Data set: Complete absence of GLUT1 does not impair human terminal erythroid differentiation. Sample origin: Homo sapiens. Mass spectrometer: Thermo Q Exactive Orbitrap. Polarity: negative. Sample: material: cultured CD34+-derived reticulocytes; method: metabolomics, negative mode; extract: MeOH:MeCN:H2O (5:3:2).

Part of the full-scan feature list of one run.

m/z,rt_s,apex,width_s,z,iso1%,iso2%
90.9320,104,1.4e4,19,-,-,-
149.0596,104,1.1e4,3,-,-,-
195.1383,104,1.1e4,3,-,-,-
162.9333,104,8.4e3,22,-,-,-
148.9176,104,7.7e3,11,-,-,-
137.0343,104,4.0e3,4,-,-,-
94.0283,104,3.9e3,11,-,-,-
150.9463,104,3.8e3,42,-,-,-
185.1174,104,6.4e4,5,1,12,-
187.1331,104,4.4e4,4,-,-,-
228.1600,104,3.2e4,2,-,-,-
315.1815,104,2.6e4,2,-,-,-
253.1443,104,2.3e4,5,-,-,-
76.9684,104,1.5e4,3,-,-,-
335.1014,104,1.2e4,3,-,-,-
193.0897,104,1.1e4,2,-,-,-
309.1708,104,8.4e3,4,-,-,-
226.9656,104,6.1e3,8,-,-,-
141.1272,104,6.1e3,4,-,-,-
159.0835,104,5.7e3,2,-,-,-
242.9432,104,5.2e3,13,-,-,-
89.9242,104,5.2e3,18,-,-,-
283.1548,104,5.0e3,6,-,-,-
254.9971,104,4.2e3,11,-,-,-
299.1863,104,4.0e3,3,-,-,-
277.1444,105,5.6e4,2,-,-,-
243.1599,105,4.0e4,2,-,-,-
241.1442,105,3.5e4,3,1,12,-
227.9894,105,3.2e4,2,-,-,-
226.9941,105,2.7e4,2,-,-,-
197.1177,105,1.6e4,5,-,-,-
197.1540,105,7.1e3,5,-,-,-
265.1431,105,6.9e3,4,-,-,-
144.9222,105,6.1e3,8,-,-,-
152.9380,105,5.9e3,9,-,-,-
148.9485,105,5.3e3,14,-,-,-
248.0797,105,3.1e4,2,-,-,-
327.1813,105,3.1e4,2,-,-,-
157.0679,105,1.2e4,6,-,-,-
295.1550,105,1.1e4,2,-,-,-
261.1527,105,1.0e4,3,-,-,-
164.9262,105,8.8e3,8,-,-,-
259.1549,105,8.1e3,5,-,-,-
163.9514,105,6.8e3,18,-,-,-
256.9591,105,6.6e3,16,-,-,-
155.1430,105,5.6e3,4,-,-,-
162.9642,105,4.8e3,11,-,-,-
136.9311,105,4.4e3,16,-,-,-
223.1003,105,3.7e3,4,-,-,-
201.1125,106,5.5e4,2,-,-,-
242.0052,106,3.6e4,2,-,-,-
218.9493,106,1.3e4,8,-,-,-
125.0958,106,1.2e4,2,-,-,-
279.1601,106,1.2e4,5,-,-,-
96.9586,106,1.1e4,28,-,-,-
169.0648,106,8.3e3,24,-,-,-
267.1223,106,7.5e3,3,-,-,-
223.1337,106,7.3e3,5,-,-,-
108.0440,106,7.3e3,5,-,-,-
226.9865,106,6.5e3,5,-,-,-
189.9744,106,5.8e3,8,-,-,-
380.0510,106,5.5e3,4,-,-,-
82.0395,106,5.4e3,10,-,-,-
270.9749,106,5.1e3,5,-,-,-
281.1389,106,5.1e3,5,-,-,-
729.1784,106,4.3e3,5,-,-,-
285.1341,106,4.2e3,6,-,-,-
596.1217,106,4.0e3,4,-,-,-
286.9372,106,3.6e3,5,-,-,-
273.1708,106,3.5e3,6,-,-,-
87.0436,106,3.5e3,11,-,-,-
201.1489,107,3.2e4,3,-,-,-
301.1208,107,1.8e4,2,-,-,-
209.1541,107,1.5e4,2,-,-,-
325.1657,107,1.4e4,6,-,-,-
363.0607,107,7.5e3,4,-,-,-
72.0075,107,6.4e3,13,-,-,-
184.0476,107,3.5e3,10,-,-,-
199.1332,107,7.0e4,4,1,12,-
367.0317,107,5.1e4,4,1,15,-
301.0409,107,4.0e4,5,1,11,-
353.0318,107,3.8e4,4,1,19,46
307.0526,107,2.5e4,6,1,24,-
249.1529,107,2.4e4,2,-,-,-
180.9721,107,2.4e4,8,-,-,-
198.0634,107,1.9e4,17,-,-,-
92.9998,107,1.8e4,11,-,-,-
381.0473,107,1.7e4,5,-,-,-
175.0786,107,1.6e4,5,-,-,-
375.0526,107,1.4e4,6,-,-,-
276.0579,107,1.3e4,5,-,-,-
262.9759,107,9.8e3,9,-,-,-
232.9652,107,9.4e3,7,-,-,-
435.0196,107,8.4e3,5,-,-,-
111.0185,107,8.0e3,17,-,-,-
109.0393,107,7.9e3,30,-,-,-
389.0140,107,7.9e3,6,-,-,-
223.0634,107,7.7e3,6,-,-,-
323.0302,107,7.6e3,6,-,-,-
255.1601,107,7.6e3,5,-,-,-
159.0651,107,6.9e3,18,-,-,-
127.0751,107,6.1e3,14,-,-,-
145.0314,107,6.0e3,11,-,-,-
343.0623,107,5.3e3,5,-,-,-
111.0073,107,5.3e3,8,-,-,-
161.0628,107,5.2e3,4,-,-,-
184.9590,107,5.0e3,4,-,-,-
639.1280,107,4.7e3,11,-,-,-
169.1587,107,4.5e3,2,-,-,-
330.9740,107,4.4e3,4,-,-,-
389.0557,107,4.4e3,4,-,-,-
96.9747,107,4.1e3,4,-,-,-
168.0293,107,3.7e3,2,-,-,-
156.0655,107,3.5e3,7,-,-,-
318.9797,108,6.7e4,2,-,-,-
583.3601,108,6.3e4,2,1,37,-
300.0433,108,5.0e4,4,1,13,9
146.0235,108,4.2e4,11,-,-,-
321.0806,108,3.9e4,6,1,10,-
261.0595,108,3.2e4,6,-,-,-
172.9569,108,2.9e4,12,-,-,-
157.0107,108,2.4e4,10,-,-,-
377.0217,108,2.4e4,4,1,19,-
444.1421,108,2.1e4,6,-,-,-
194.9879,108,2.1e4,8,-,-,-
267.1602,108,1.9e4,4,-,-,-
341.0022,108,1.7e4,7,-,-,-
177.0911,108,1.6e4,2,-,-,-
163.0785,108,1.5e4,5,-,-,-
744.1401,108,1.2e4,21,-,-,-
357.0031,108,1.1e4,6,-,-,-
152.9668,108,1.1e4,6,-,-,-
95.0235,108,1.1e4,18,-,-,-
195.0443,108,1.1e4,14,-,-,-
359.0112,108,1.1e4,6,-,-,-
329.0470,108,1.1e4,6,-,-,-
257.1755,108,9.0e3,5,-,-,-
375.0405,108,8.9e3,6,-,-,-
321.0263,108,8.8e3,5,-,-,-
100.0025,108,7.9e3,10,-,-,-
323.0390,108,7.4e3,6,-,-,-
342.9982,108,7.1e3,6,-,-,-
208.9205,108,7.0e3,5,-,-,-
321.0682,108,7.0e3,6,-,-,-
487.1482,108,6.6e3,4,-,-,-
397.0345,108,6.5e3,6,-,-,-
425.1312,108,6.3e3,4,-,-,-
408.9902,108,6.0e3,5,-,-,-
355.0184,108,5.6e3,4,-,-,-
281.0882,108,5.5e3,3,-,-,-
118.0397,108,5.4e3,3,-,-,-
95.9786,108,5.1e3,12,-,-,-
139.0752,108,4.9e3,8,-,-,-
159.0288,108,4.7e3,18,-,-,-
196.9461,108,4.2e3,6,-,-,-
269.1759,108,3.9e3,5,-,-,-
403.0294,108,3.7e3,2,-,-,-
447.1341,108,4.0e4,1,-,-,-
389.0682,108,1.2e4,5,-,-,-
222.0655,108,1.0e4,6,-,-,-
141.0908,108,9.9e3,12,-,-,-
503.1084,108,9.6e3,7,-,-,-
215.1646,108,9.4e3,4,-,-,-
329.1089,108,9.1e3,6,-,-,-
164.0343,108,8.9e3,3,-,-,-
117.0543,109,1.2e4,15,-,-,-
163.0390,109,5.3e3,11,-,-,-
124.0390,109,3.1e3,4,-,-,-
443.1414,109,7.2e4,5,-,-,-
286.0829,109,6.4e4,6,1,26,-
339.0028,109,5.0e4,6,1,23,-
412.9665,109,4.3e4,1,-,-,-
135.0438,109,3.4e4,4,-,-,-
297.0363,109,2.8e4,6,-,-,-
310.1637,109,2.8e4,2,-,-,-
267.0726,109,2.4e4,6,-,-,-
247.1700,109,2.0e4,2,-,-,-
264.1583,109,1.8e4,2,-,-,-
445.1373,109,1.1e4,6,-,-,-
222.0707,109,9.6e3,6,-,-,-
278.0509,109,8.7e3,6,-,-,-
507.1212,109,8.3e3,11,-,-,-
289.1842,109,6.7e3,5,-,-,-
170.9431,109,6.7e3,7,-,-,-
342.0003,109,6.6e3,6,-,-,-
462.1167,109,6.2e3,13,-,-,-
176.8832,109,5.8e3,8,-,-,-
309.0499,109,5.8e3,5,-,-,-
207.9417,109,5.1e3,13,-,-,-
223.1698,109,4.1e3,3,-,-,-
161.0992,109,7.2e4,10,1,8,-
141.0156,109,6.6e4,11,-,-,-
92.9264,109,5.6e4,8,-,-,-
128.9582,109,4.5e4,9,-,-,-
87.0072,109,3.9e4,13,-,-,-
116.9710,109,3.8e4,8,-,-,-
94.9235,109,3.7e4,9,-,-,-
129.0543,109,3.5e4,15,-,-,-
76.9686,109,3.3e4,6,-,-,-
115.0386,109,3.2e4,14,-,-,-
101.0229,109,2.9e4,14,-,-,-
276.0538,109,2.7e4,4,-,-,-
75.0071,109,2.5e4,13,-,-,-
171.1380,109,2.4e4,15,-,-,-
174.8861,109,2.3e4,8,-,-,-
287.0442,109,1.4e4,3,-,-,-
184.9150,109,1.4e4,9,-,-,-
195.9050,109,1.4e4,9,-,-,-
146.9818,109,1.2e4,9,-,-,-
154.9462,109,1.2e4,11,-,-,-
302.0732,109,1.2e4,6,-,-,-
329.2331,109,1.2e4,2,-,-,-
171.0264,109,9.4e3,8,-,-,-
156.9897,109,9.0e3,7,-,-,-
101.9793,109,8.3e3,7,-,-,-
134.9566,109,8.3e3,5,-,-,-
324.0553,109,8.2e3,5,-,-,-
108.9005,109,7.1e3,6,-,-,-
73.0279,109,6.9e3,18,-,-,-
198.9309,109,6.4e3,9,-,-,-
209.0038,109,6.3e3,8,-,-,-
131.0336,109,6.3e3,12,-,-,-
87.0184,109,5.9e3,14,-,-,-
72.9915,109,5.8e3,10,-,-,-
144.9222,109,5.8e3,5,-,-,-
154.9951,109,5.8e3,8,-,-,-
142.0497,109,5.3e3,11,-,-,-
145.0606,109,5.2e3,6,-,-,-
130.9563,109,4.8e3,3,-,-,-
435.2024,110,3.1e4,2,-,-,-
142.9739,110,2.7e4,8,-,-,-
213.0549,110,2.1e4,3,-,-,-
233.0278,110,2.0e4,2,-,-,-
301.0056,110,1.6e4,3,-,-,-
143.9902,110,1.3e4,9,-,-,-
122.0233,110,9.4e3,23,-,-,-
248.9600,110,8.3e3,8,-,-,-
156.9199,110,7.9e3,10,-,-,-
566.3462,110,6.1e3,2,-,-,-
237.0911,110,5.4e4,15,-,-,-
150.0079,110,2.5e4,3,-,-,-
74.9893,110,1.9e4,3,-,-,-
151.0051,110,1.8e4,2,-,-,-
128.0339,110,1.6e4,15,-,-,-
118.9681,110,1.3e4,6,-,-,-
212.0450,110,1.1e4,2,-,-,-
295.1373,110,9.7e3,2,-,-,-
213.0426,110,9.6e3,2,-,-,-
185.0810,110,8.3e3,18,-,-,-
256.8461,110,7.1e3,8,-,-,-
138.9091,110,6.0e3,11,-,-,-
123.0073,110,5.3e3,4,-,-,-
108.0052,110,5.0e3,3,-,-,-
192.9106,110,4.6e3,4,-,-,-
225.0071,111,6.8e4,3,-,-,-
119.9455,111,4.6e4,9,-,-,-
242.0376,111,4.2e4,3,-,-,-
129.9744,111,3.8e4,11,-,-,-
253.0930,111,3.2e4,9,-,-,-
143.0701,111,3.1e4,19,-,-,-
378.2414,111,2.9e4,8,-,-,-
243.0354,111,2.7e4,3,-,-,-
201.9053,111,2.2e4,9,-,-,-
121.9426,111,1.9e4,10,-,-,-
131.0700,111,1.7e4,16,-,-,-
297.0651,111,1.7e4,7,-,-,-
743.1397,111,1.6e4,26,-,-,-
300.0253,111,1.3e4,3,-,-,-
595.1212,111,1.3e4,24,-,-,-
174.0008,111,1.2e4,10,-,-,-
226.0065,111,1.2e4,2,-,-,-
88.0388,111,1.1e4,12,-,-,-
227.0034,111,8.3e3,2,-,-,-
99.0436,111,7.4e3,9,-,-,-
134.0234,111,7.4e3,3,-,-,-
206.8971,111,7.3e3,9,-,-,-
96.9206,111,6.2e3,7,-,-,-
190.0138,111,5.4e3,11,-,-,-
129.0179,111,5.2e3,6,-,-,-
137.0343,111,4.7e3,8,-,-,-
104.9524,112,2.7e4,9,-,-,-
182.9877,112,1.9e4,5,-,-,-
263.1285,112,1.4e4,2,-,-,-
117.0179,112,8.5e3,15,-,-,-
271.1088,112,4.2e4,2,-,-,-
253.1443,112,1.7e4,3,-,-,-
155.0702,112,1.2e4,10,-,-,-
359.0657,112,1.1e4,8,-,-,-
232.9243,112,9.0e3,10,-,-,-
273.0750,112,7.9e3,6,-,-,-
216.0126,112,7.6e3,17,-,-,-
178.9418,112,7.4e3,13,-,-,-
213.1854,112,7.0e3,12,-,-,-
337.0175,112,6.8e3,4,-,-,-
529.2783,112,6.2e3,7,-,-,-
249.1493,113,6.2e4,2,-,-,-
239.0669,113,6.0e4,2,-,-,-
345.0498,113,5.5e4,9,1,15,-
115.9193,113,4.5e4,21,-,-,-
365.1403,113,3.9e4,2,-,-,-
283.1036,113,3.7e4,7,-,-,-
151.0388,113,3.5e4,4,-,-,-
261.0254,113,3.5e4,11,-,-,-
295.0857,113,2.1e4,7,-,-,-
309.1530,113,1.9e4,2,-,-,-
349.2040,113,1.7e4,5,-,-,-
335.0211,113,1.6e4,5,-,-,-
169.0859,113,1.5e4,7,-,-,-
123.9006,113,1.3e4,5,-,-,-
150.8883,113,1.0e4,7,-,-,-
88.0024,113,7.3e3,11,-,-,-
204.1102,113,6.9e3,8,-,-,-
140.9848,113,6.0e3,9,-,-,-
155.0005,113,5.8e3,4,-,-,-
171.0653,113,5.5e3,14,-,-,-
284.2677,113,5.3e3,7,-,-,-
111.0437,113,4.4e3,9,-,-,-
554.3461,113,5.6e4,3,1,28,-
333.1354,113,4.5e4,2,-,-,-
289.1057,113,4.2e4,2,-,-,-
291.1601,113,3.9e4,2,-,-,-
530.3015,113,3.8e4,3,-,-,-
480.3093,113,2.1e4,4,-,-,-
608.3184,113,1.9e4,3,-,-,-
417.2297,113,1.9e4,4,-,-,-
305.0789,113,1.3e4,5,-,-,-
612.2612,113,9.1e3,3,-,-,-
532.2985,113,8.5e3,3,-,-,-
371.0839,113,8.2e3,5,-,-,-
355.2310,113,7.1e3,7,-,-,-
271.1550,113,6.8e3,2,-,-,-
99.0072,113,6.3e3,12,-,-,-
321.1740,114,3.8e4,2,-,-,-
205.1065,114,2.3e4,9,-,-,-
568.3620,114,2.3e4,10,1,36,-
315.0987,114,2.0e4,3,-,-,-
557.3202,114,1.9e4,3,-,-,-
211.1265,114,1.7e4,12,-,-,-
281.1757,114,1.4e4,3,-,-,-
275.1687,114,1.1e4,2,-,-,-
238.0971,114,7.7e3,4,-,-,-
531.2727,114,6.7e4,2,-,-,-
507.2724,114,6.2e4,2,-,-,-
369.1271,114,4.8e4,2,-,-,-
207.1052,114,4.4e4,9,-,-,-
305.0323,114,3.5e4,7,1,16,-
177.0910,114,2.8e4,2,-,-,-
411.0938,114,2.8e4,2,-,-,-
150.0007,114,2.7e4,3,-,-,-
449.1294,114,2.7e4,7,1,32,-
383.0443,114,2.6e4,2,-,-,-
99.9242,114,2.4e4,15,-,-,-
323.1686,114,2.1e4,3,-,-,-
325.1656,114,2.1e4,2,-,-,-
132.8665,114,2.1e4,5,-,-,-
395.1297,114,1.9e4,2,-,-,-
383.0099,114,1.9e4,6,-,-,-
238.9124,114,1.4e4,6,-,-,-
153.0909,114,1.2e4,5,-,-,-
291.1999,114,1.2e4,2,-,-,-
304.0360,114,9.8e3,6,-,-,-
173.0809,114,9.2e3,12,-,-,-
169.8329,114,8.7e3,3,-,-,-
316.8900,114,8.1e3,4,-,-,-
85.0279,114,7.9e3,10,-,-,-
329.2334,114,7.3e3,2,-,-,-
251.1126,114,7.0e3,9,-,-,-
167.8357,114,6.6e3,3,-,-,-
375.2576,114,5.8e3,6,-,-,-
389.2366,114,5.6e3,9,-,-,-
215.1646,115,5.2e4,3,-,-,-
329.2880,115,2.7e4,7,-,-,-
183.0117,115,2.3e4,4,-,-,-
255.1599,115,1.1e4,5,-,-,-
215.1282,115,1.1e4,3,-,-,-
621.3058,115,1.1e4,2,-,-,-
241.2168,115,8.1e3,15,-,-,-
533.2887,115,6.0e4,2,-,-,-
199.1331,115,5.7e4,3,1,13,-
673.1868,115,2.8e4,2,-,-,-
597.3046,115,2.2e4,2,-,-,-
775.2732,115,1.9e4,2,-,-,-
649.1420,115,1.8e4,2,-,-,-
337.1845,115,1.4e4,2,-,-,-
243.1598,115,1.2e4,4,-,-,-
409.2189,115,4.7e3,3,-,-,-
393.1716,116,6.5e4,2,1,22,-
277.1443,116,4.5e4,2,-,-,-
383.1429,116,2.6e4,2,-,-,-
425.1098,116,2.4e4,1,-,-,-
410.1616,116,2.3e4,2,-,-,-
409.1455,116,1.7e4,2,-,-,-
397.2261,116,6.2e4,2,-,-,-
407.2803,116,5.7e4,2,-,-,-
441.2523,116,4.3e4,1,-,-,-
323.1898,116,4.0e4,2,-,-,-
257.1755,116,3.2e4,2,-,-,-
537.3221,116,3.1e4,2,-,-,-
216.8531,116,2.8e4,10,-,-,-
580.3614,116,1.8e4,5,-,-,-
